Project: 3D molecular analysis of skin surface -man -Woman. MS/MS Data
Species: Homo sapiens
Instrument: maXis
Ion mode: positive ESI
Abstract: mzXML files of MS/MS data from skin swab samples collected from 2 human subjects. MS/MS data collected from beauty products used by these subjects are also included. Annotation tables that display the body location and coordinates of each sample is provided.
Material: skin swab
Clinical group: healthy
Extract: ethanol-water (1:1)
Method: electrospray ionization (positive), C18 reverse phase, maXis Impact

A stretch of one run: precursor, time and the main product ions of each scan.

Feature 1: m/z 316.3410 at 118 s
- > 20 %: 148.095	159.891	176.089	211.067	216.116	221.011	223.094	225.103	230.884	233.951	235.207	239.089	245.018	254.055	254.143	279.190
- 5–20 %: 262.878	277.202

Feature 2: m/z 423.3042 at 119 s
- > 20 %: 123.042	139.035	163.077	169.047	221.049	221.111	223.092	225.102	291.084	292.093	295.060	320.041	320.661	347.059	370.187	376.141	385.195	391.146

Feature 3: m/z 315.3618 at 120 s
- > 20 %: 105.032	130.993	147.097	152.919	176.097	185.119	209.074	214.035	217.129	223.098	254.108	255.074	260.091	269.086	297.155	299.248	304.989	313.085

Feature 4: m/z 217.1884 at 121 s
- > 20 %: 111.081	119.059	144.057	144.079	146.810	170.198	173.057	173.078	174.987	176.985	183.101	197.075	198.110	199.035	199.122	200.126	201.107	211.203

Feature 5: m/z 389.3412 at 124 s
- > 20 %: 88.954	211.038	225.079	233.157	234.953	246.059	251.098	253.101	280.075	297.076	302.167	330.169	344.141	370.168	385.992	387.197

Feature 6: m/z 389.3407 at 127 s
- > 20 %: 167.082	181.051	184.900	193.090	205.993	216.798	282.181	303.089	309.171	321.992	327.071	369.109	370.119	375.201	380.383	386.321	387.174
- 5–20 %: 387.041

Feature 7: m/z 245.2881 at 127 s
- > 20 %: 115.034	130.996	149.124	153.101	155.067	173.110	174.033	183.097	185.079	217.080	218.084	225.154	226.081	227.087	227.141	229.098	233.194	243.032

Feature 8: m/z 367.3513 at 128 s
- > 20 %: 110.067	121.081	139.064	144.957	145.012	163.029	172.987	176.123	203.121	227.126	237.995	277.146	301.084	311.084	321.117	329.118	352.008	365.139

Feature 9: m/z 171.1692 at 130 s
- > 20 %: 111.006	120.130	126.033	126.091	126.973	142.103	155.028	158.018	169.047
- 5–20 %: 111.092	130.115

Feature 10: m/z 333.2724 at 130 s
- > 20 %: 96.036	109.030	122.033	123.044	137.058	167.069	182.067	185.057	191.068	241.035	260.823	299.197	303.119	308.685	315.027	316.129	322.216	331.194

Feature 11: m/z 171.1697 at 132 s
- > 20 %: 99.080	110.973	119.025	123.117	124.949	125.065	128.945	131.999	141.052	142.904	151.035	155.112	161.972	169.050
- 5–20 %: 169.096

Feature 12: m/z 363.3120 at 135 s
- > 20 %: 96.081	99.090	122.079	140.045	166.858	167.070	181.050	182.052	185.081	202.065	229.137	266.066	301.059	305.081	306.037	323.168	325.096	343.104

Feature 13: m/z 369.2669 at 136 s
- > 20 %: 167.072	185.049	198.862	215.768	216.189	217.103	219.028	228.764	249.876	269.037	307.117	315.120	328.065	334.119	362.680	367.150	367.187	367.238

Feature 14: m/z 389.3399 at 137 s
- > 20 %: 130.138	135.081	161.059	193.084	198.909	223.042	238.060	254.138	274.183	287.133	290.064	291.088	315.127	342.173	373.118	387.162

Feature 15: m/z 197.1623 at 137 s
- > 20 %: 111.041	125.054	151.040	153.091	156.959	158.957	175.019	177.022	178.934	180.102	181.088	181.118	195.091

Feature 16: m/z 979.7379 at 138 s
- > 20 %: 501.153	501.222	502.166	568.157
- 5–20 %: 299.049	319.116	349.161	369.139	379.053	422.155	439.118	472.124	484.939	498.135	604.953	693.682	727.158	908.280

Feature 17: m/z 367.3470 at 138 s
- > 20 %: 103.053	121.989	131.066	157.086	206.036	224.981	228.069	230.108	230.960	232.138	252.102	261.151	311.074	347.164	349.042	350.028	365.128	365.171

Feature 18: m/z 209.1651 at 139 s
- > 20 %: 109.069	124.983	127.085	129.067	130.163	135.081	158.970	162.994	165.089	166.085	169.122	177.012	189.962	190.969	193.120	197.979	201.003	207.094

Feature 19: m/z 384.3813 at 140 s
- > 20 %: 272.150	340.086	367.196
- 5–20 %: 103.039	111.044	113.075	173.123	227.057	237.082	252.943	254.055	261.140	284.321	304.667	307.089	368.196	368.220	370.268

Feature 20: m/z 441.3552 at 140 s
- > 20 %: 111.042	140.068	145.098	181.078	209.081	257.115	285.127	296.159	299.104	330.944	334.029	347.068	355.688	364.243	367.188	381.176	384.103	439.231

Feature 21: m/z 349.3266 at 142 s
- > 20 %: 98.974	102.052	110.033	125.063	132.112	153.055	154.059	166.014	170.053	171.077	185.077	185.792	187.093	207.759	217.136	222.105	225.089	260.076

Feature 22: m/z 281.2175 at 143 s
- > 20 %: 85.946	104.043	136.077	167.113	169.045	177.166	184.000	194.198	210.118	221.228	234.774	243.240	253.076	259.063	261.139	263.088	263.114	279.099

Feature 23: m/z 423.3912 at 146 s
- > 20 %: 125.021	139.035	147.047	164.038	210.049	220.864	225.104	232.069	251.121	255.081	257.113	267.116	299.673	301.111	363.162	376.116	380.218	395.109

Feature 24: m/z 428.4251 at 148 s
- > 20 %: 411.222	412.225
- 5–20 %: 145.099	152.079	175.101	179.078	184.090	241.139	257.132	261.126	275.146	277.180	287.060	319.772	323.174	371.236	393.209	414.211

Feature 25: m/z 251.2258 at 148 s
- > 20 %: 80.087	97.069	108.056	109.028	120.063	169.120	174.052	189.118	193.043	194.068	205.058	205.078	207.063	217.101	232.075	232.130	233.210	249.091

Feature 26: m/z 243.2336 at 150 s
- > 20 %: 97.061	132.103	139.838	153.089	161.135	162.961	163.071	165.125	174.969	177.092	195.131	197.128	207.132	210.159	211.127	221.083	241.105	241.141

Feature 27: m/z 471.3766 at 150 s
- > 20 %: 95.124	99.047	155.085	168.996	175.109	245.112	253.143	265.100	268.184	355.194	379.082	411.243	429.132	448.181	455.248	466.226	469.166	469.255

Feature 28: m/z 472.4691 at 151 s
- > 20 %: 149.022	182.073	217.109	261.129	283.176	329.116	379.051	411.235	455.246	455.333	456.248	470.171
- 5–20 %: 193.052	209.084	262.147	284.184	349.174	403.040

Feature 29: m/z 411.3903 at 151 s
- > 20 %: 153.053	409.182
- 5–20 %: 91.926	123.040	125.061	133.081	193.085	209.098	225.113	239.130	261.131	265.142	287.087	293.113	323.054	350.130	355.123	373.108

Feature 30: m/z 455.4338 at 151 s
- > 20 %: 133.085	135.088	163.030	174.112	177.018	177.110	181.046	219.132	222.111	225.131	233.071	240.990	269.131	317.095	319.168	338.082	367.191	422.820

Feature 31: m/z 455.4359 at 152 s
- > 20 %: 125.004	133.084	137.057	156.076	214.100	217.130	225.039	243.124	257.161	287.141	305.162	332.388	367.197	383.126	387.070	399.369	411.227	453.222

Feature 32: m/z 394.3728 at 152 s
- > 20 %: 101.948	112.053	147.115	150.081	151.048	193.091	200.130	209.081	213.149	259.252	259.887	304.064	304.877	319.097	336.106	353.729	357.185	392.176

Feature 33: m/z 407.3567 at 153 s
- > 20 %: 106.028	124.035	139.077	209.078	211.074	225.078	227.070	250.951	258.158	268.096	270.889	272.276	284.047	284.279	326.077	349.107	369.129	394.778

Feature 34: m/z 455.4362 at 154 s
- > 20 %: 133.083	181.089	199.097	239.159	255.069	261.156	267.165	281.140	287.155	287.195	305.156	312.101	349.191	367.188	373.166	393.068	440.231	453.229

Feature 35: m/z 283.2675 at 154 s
- > 20 %: 100.949	131.003	159.003	162.967	183.216	194.101	211.095	222.788	223.111	225.108	227.074	242.084	243.070	248.085	251.081	253.080	265.143	281.136

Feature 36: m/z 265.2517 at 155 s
- > 20 %: 89.890	94.062	100.853	103.049	109.034	128.059	139.056	150.020	173.098	175.109	189.036	189.097	193.083	213.109	227.992	235.135	247.242	249.101

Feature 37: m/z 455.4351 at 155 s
- > 20 %: 99.041	133.086	151.102	155.071	199.090	227.088	239.155	260.760	261.131	267.152	269.087	283.092	288.123	309.743	343.147	411.212	421.042	453.208

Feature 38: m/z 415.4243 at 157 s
- > 20 %: 129.941	133.084	155.842	177.113	185.163	193.044	202.238	210.003	231.021	239.143	243.067	243.144	255.132	257.139	265.173	283.186	353.222	389.061

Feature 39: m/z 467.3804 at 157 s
- > 20 %: 110.069	151.038	153.124	175.043	195.109	209.035	219.993	251.099	251.128	261.133	265.116	265.142	279.115	283.142	379.249	410.098	410.985	465.181

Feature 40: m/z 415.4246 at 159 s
- > 20 %: 133.084	135.088	149.993	177.110	178.115	219.102	221.140	250.075	286.026	310.142	320.035	327.189
- 5–20 %: 207.012	266.164	359.203	372.231	372.259	399.237

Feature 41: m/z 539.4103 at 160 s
- > 20 %: 137.012	181.046	241.076	261.130	273.094	281.148	283.147	313.096	316.181	475.127	493.202	501.161	535.958	537.224
- 5–20 %: 285.131	302.819	341.928	389.018

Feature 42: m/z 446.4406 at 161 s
- > 20 %: 107.084	109.888	175.093	177.113	191.089	209.110	255.272	265.141	279.205	293.045	295.178	305.144	307.174	316.167	384.229	404.131	429.240	430.234

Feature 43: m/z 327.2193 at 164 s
- > 20 %: 121.062	123.078	147.042	151.046	161.055	163.046	175.040	189.053	223.097	227.124	253.042	279.159	283.149	285.064	285.105	303.291	325.161	325.197

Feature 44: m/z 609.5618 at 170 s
- > 20 %: 123.044	139.039	142.063	219.093	260.108	269.087	279.152	287.046	294.074	296.064	311.117	315.117	393.209	427.184	484.262	589.323	590.371	607.336

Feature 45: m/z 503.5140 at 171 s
- > 20 %: 133.086	177.111	459.281
- 5–20 %: 125.001	131.068	134.091	139.037	173.084	178.111	181.050	221.138	231.176	265.169	289.056	309.189	309.213	415.255	485.292

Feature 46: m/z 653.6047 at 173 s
- > 20 %: 107.086	205.086	208.046	252.020	255.084	272.102	284.070	291.082	291.122	315.043	339.123	385.134	417.196	436.085	549.666	559.305	586.171	651.375

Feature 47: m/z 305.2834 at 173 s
- > 20 %: 113.060	141.078	143.099	145.053	149.990	164.072	181.054	186.087	207.089	208.098	230.115	241.067	243.113	256.125	258.071	283.153	294.166	303.146

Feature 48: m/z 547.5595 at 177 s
- > 20 %: 133.085	137.057	151.040	177.113	186.055	207.060	221.135	223.152	244.063	265.161	309.186	311.131	353.062	353.218	503.304	524.730	545.126	545.245

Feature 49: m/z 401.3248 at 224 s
- > 20 %: 89.071	146.035	195.064	207.060	217.083	219.108	232.072	251.115	300.104	315.085	316.114	339.130	355.194	371.163	383.147	389.175	399.198	399.309

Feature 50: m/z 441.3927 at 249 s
- > 20 %: 144.076	163.106	191.134	227.117	232.098	245.111	275.208	290.789	293.139	295.204	301.083	320.145	333.130	391.839	404.141	408.284	426.320	439.228

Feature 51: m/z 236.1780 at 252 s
- > 20 %: 94.982	111.043	120.996	124.043	137.132	139.003	145.014	155.068	163.074	167.006	167.042	195.049	200.892	211.055	214.075	223.086	225.091	229.073

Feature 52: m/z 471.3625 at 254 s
- > 20 %: 139.038	147.074	149.858	187.097	200.086	221.081	229.103	229.133	242.113	261.147	275.124	278.093	357.433	397.213	442.241	469.249	469.320	469.575

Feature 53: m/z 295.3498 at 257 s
- > 20 %: 120.147	132.963	134.117	135.133	148.007	153.130	155.918	161.136	165.086	195.129	208.145	216.103	241.114	259.199	265.020	277.219	293.171	293.245

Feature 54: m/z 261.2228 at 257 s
- > 20 %: 123.114	132.988	133.069	149.994	159.114	171.104	179.039	197.111	223.092	225.153	238.975	243.083	243.235	244.998	259.128
- 5–20 %: 206.864

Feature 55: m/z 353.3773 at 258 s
- > 20 %: 97.066	181.063	185.115	195.138	211.061	228.125	281.979	291.192	292.167	293.202	295.134	315.167	320.709	333.202	334.238	342.013	351.168	351.213

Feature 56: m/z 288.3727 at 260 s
- > 20 %: 116.107	127.071	149.133	182.104	193.993	209.192	213.136	222.221	223.089	223.225	249.152	250.212	251.132	251.160	252.233	252.274	253.236	270.252

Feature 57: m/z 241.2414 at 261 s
- > 20 %: 101.058	102.067	123.081	141.092	143.105	152.965	181.090	222.118	223.133	239.088	239.168
- 5–20 %: 91.053	221.090	221.111	221.146	239.122	239.202

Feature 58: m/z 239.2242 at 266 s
- > 20 %: 80.067	89.935	107.943	114.899	121.102	123.044	137.132	154.053	163.126	164.141	175.150	179.098	195.107	205.196	215.064	221.152	223.113
- 5–20 %: 138.066

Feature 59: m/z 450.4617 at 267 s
- > 20 %: 121.041	140.068	199.122	227.119	245.139	273.138	331.660	335.152	397.219	415.226	416.235
- 5–20 %: 102.067	168.098	188.081	241.111	246.159	298.120	405.257

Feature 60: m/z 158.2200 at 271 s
- > 20 %: 102.087	103.135	113.958	116.049	139.080
- 5–20 %: 111.926

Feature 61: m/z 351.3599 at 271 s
- > 20 %: 85.949	106.980	135.006	191.059	219.938	234.154	235.172	253.052	276.122	289.084	290.123	305.051	311.121	332.076	333.183	340.223	349.152	349.196

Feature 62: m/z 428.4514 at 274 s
- > 20 %: 123.042	133.021	133.083	161.124	172.101	213.093	289.244	293.200	294.264	311.786	317.004	317.137	370.183	389.161	399.072	411.236	413.216	426.182

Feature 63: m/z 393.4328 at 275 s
- > 20 %: 166.131	167.050	185.108	197.077	201.157	232.128	239.126	255.127	287.230	305.333	316.997	329.128	338.197	367.129	374.687	377.261	391.210	391.240

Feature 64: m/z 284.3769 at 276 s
- > 20 %: 100.991	103.891	153.128	201.183	209.174	223.110	225.016	225.112	239.033	243.226	244.992	248.226	251.037	255.118	255.251	257.252	266.248	282.203

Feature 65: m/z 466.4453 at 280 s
- > 20 %: 109.065	123.039	125.095	135.006	137.021	177.091	223.098	225.110	263.048	266.094	287.193	309.107	327.214	390.087	397.241	423.689	441.271	464.228

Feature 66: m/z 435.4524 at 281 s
- > 20 %: 139.073	151.074	155.007	169.104	202.840	208.100	222.160	271.037	307.193	316.905	319.191	343.100	353.120	355.214	355.255	388.717	417.267	433.255

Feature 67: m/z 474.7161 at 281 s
- > 20 %: 124.019	135.041	139.005	171.110	177.048	225.076	303.115	317.171	365.274	382.251	395.107	411.244	429.273	454.371	457.256	468.240	469.735	472.267

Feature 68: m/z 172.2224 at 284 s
- > 20 %: 109.098	116.157	128.951	156.102	170.146

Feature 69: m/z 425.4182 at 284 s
- > 20 %: 142.863	221.052	258.111	267.108	301.141	307.151	307.186	316.863	321.170	327.161	357.096	365.188	372.230	375.206	405.158	406.408	417.275	423.230

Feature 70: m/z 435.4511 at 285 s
- > 20 %: 82.077	111.084	125.094	165.127	211.100	217.053	290.185	320.187	342.143	351.246	361.193	391.244	401.250	416.247	417.260	433.258	433.299	433.718

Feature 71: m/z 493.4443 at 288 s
- > 20 %: 166.095	172.137	177.113	261.145	263.252	276.104	303.179	347.123	367.120	399.988	401.219	413.310	425.246	428.760	465.692	477.241	491.222	491.278

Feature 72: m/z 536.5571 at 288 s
- > 20 %: 96.859	133.085	147.116	171.137	177.055	241.165	268.156	287.143	307.187	341.662	403.182	419.246	439.269	505.329	515.946	517.316	518.314	531.313

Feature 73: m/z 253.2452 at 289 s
- > 20 %: 152.057	165.130	187.989	189.123	191.178	193.996	205.057	210.112	220.101	235.201	237.223	238.069	249.031	251.121	251.171
- 5–20 %: 235.145

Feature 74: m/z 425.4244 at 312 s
- > 20 %: 135.080	137.844	171.138	179.055	190.133	203.100	243.145	257.062	290.160	324.186	333.161	347.169	350.205	367.254	407.129	414.246	423.227	423.721
